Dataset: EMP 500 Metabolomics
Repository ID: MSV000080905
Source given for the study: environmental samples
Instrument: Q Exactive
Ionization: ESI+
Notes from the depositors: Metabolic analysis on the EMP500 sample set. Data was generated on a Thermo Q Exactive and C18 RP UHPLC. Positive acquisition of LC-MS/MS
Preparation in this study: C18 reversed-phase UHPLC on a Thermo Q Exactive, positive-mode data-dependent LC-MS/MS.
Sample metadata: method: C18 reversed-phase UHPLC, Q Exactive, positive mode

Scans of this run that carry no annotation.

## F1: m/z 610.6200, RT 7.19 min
# Ion m/z	Intensity
54.0827	4
68.9547	3
96.9439	3
281.2952	27
282.2790	100
299.3052	27
309.3252	26
310.3098	87
311.3131	7
320.8919	4
327.3377	19
379.9818	4
565.5719	21

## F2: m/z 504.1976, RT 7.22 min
# Ion m/z	Intensity
69.8855	4
91.9254	7
185.8490	5
489.1748	20
504.1983	100

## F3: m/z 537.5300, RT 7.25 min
# Ion m/z	Intensity
90.9227	3
111.0454	4
150.9238	3
281.2962	37
282.2789	100
283.2809	5
299.3056	20
360.1403	4
524.9453	3

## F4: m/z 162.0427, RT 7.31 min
# Ion m/z	Intensity
90.9767	3
98.0004	3
121.0163	82
121.0760	5
122.0004	5
122.0713	7
122.0839	3
139.0269	99
140.0818	2
162.0430	100

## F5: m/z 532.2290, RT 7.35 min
# Ion m/z	Intensity
80.9480	5
112.0113	3
157.0898	3
517.2065	22
532.2283	100

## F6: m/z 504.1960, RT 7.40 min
# Ion m/z	Intensity
86.9427	5
189.1796	5
336.9376	6
486.4319	17
489.1751	10
504.1967	100

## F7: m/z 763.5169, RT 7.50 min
# Ion m/z	Intensity
59.0609	42
60.0449	11
101.0711	100

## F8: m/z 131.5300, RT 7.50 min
# Ion m/z	Intensity
62.9295	8
78.9988	2
88.0044	100
89.0021	22
97.0097	64
98.0073	15
100.0144	3
106.0149	4
111.0202	3
115.9642	22
116.9723	5
117.9596	4
121.9663	7

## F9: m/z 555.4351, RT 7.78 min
# Ion m/z	Intensity
62.9822	61
111.9419	6
157.0183	5
254.0130	4
274.2851	4
555.4308	100

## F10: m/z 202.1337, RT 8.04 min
# Ion m/z	Intensity
59.9700	6
77.0136	6
78.8816	6
102.0909	6
128.1432	13
162.0430	9
186.1032	7
202.1367	100

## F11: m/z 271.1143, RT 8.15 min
# Ion m/z	Intensity
55.8937	2
125.1569	3
135.0029	3
169.9567	2
230.1403	15
231.1241	4
271.1152	100

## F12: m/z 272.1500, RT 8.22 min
# Ion m/z	Intensity
80.9480	6
82.9450	4
84.9599	2
90.9767	43
107.0601	1
124.0870	5
128.1431	1
148.0872	4
149.0711	4
155.9753	7
184.8891	4
189.1140	3
190.0980	1
204.9571	4
213.1137	4
226.9350	1
230.1403	33
231.1239	17
231.1440	2
248.9001	1
254.1399	2
272.1483	100

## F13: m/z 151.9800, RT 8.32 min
# Ion m/z	Intensity
70.9421	20
84.9598	26
87.0042	14
88.0043	100
88.0232	31
88.9524	10
89.0020	11
97.0096	59
97.0283	8
100.0143	21
100.0242	18
105.0034	10
111.0203	15
111.9684	39
113.9638	17
115.9642	17
128.0193	36
129.0204	11
129.9790	18
131.9744	8
133.9746	11
138.9801	11

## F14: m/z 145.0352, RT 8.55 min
# Ion m/z	Intensity
56.9653	4
62.9295	3
84.9599	100
85.9632	3
97.0077	4
99.0442	3
100.1121	4
102.9703	24
103.9556	2
116.9720	2
118.9675	3
120.9809	12
121.9662	24
122.0193	62

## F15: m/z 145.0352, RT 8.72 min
# Ion m/z	Intensity
56.9653	3
62.9295	2
84.9598	100
85.9632	3
97.0077	4
99.0441	8
100.1121	4
102.9703	25
118.9675	4
120.9809	10
121.9662	12
122.0193	62

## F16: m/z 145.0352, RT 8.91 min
# Ion m/z	Intensity
56.9653	3
71.0495	4
84.9598	100
85.9631	3
97.0078	4
99.0441	12
100.1121	3
102.9703	23
116.9724	2
118.9675	3
120.9810	12
121.9663	6
122.0193	47
127.0391	3

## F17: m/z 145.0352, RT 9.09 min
# Ion m/z	Intensity
56.9653	4
71.0495	3
84.9599	100
85.0287	2
85.9632	2
97.0077	5
99.0441	9
100.1121	3
102.9703	25
118.9675	2
120.9809	10
121.9662	6
122.0193	66
127.0388	2

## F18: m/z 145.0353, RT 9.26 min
# Ion m/z	Intensity
56.9653	3
71.0494	3
84.9599	100
85.0285	2
85.9633	3
97.0078	5
99.0442	10
100.1123	3
102.9704	25
120.9810	11
121.9663	6
122.0194	73
127.0392	3

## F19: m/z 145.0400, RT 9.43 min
# Ion m/z	Intensity
56.9653	3
71.0495	3
84.9599	100
85.9632	2
97.0078	4
99.0443	9
100.1121	3
102.9704	23
120.9810	11
121.9663	4
122.0195	59
127.0392	3
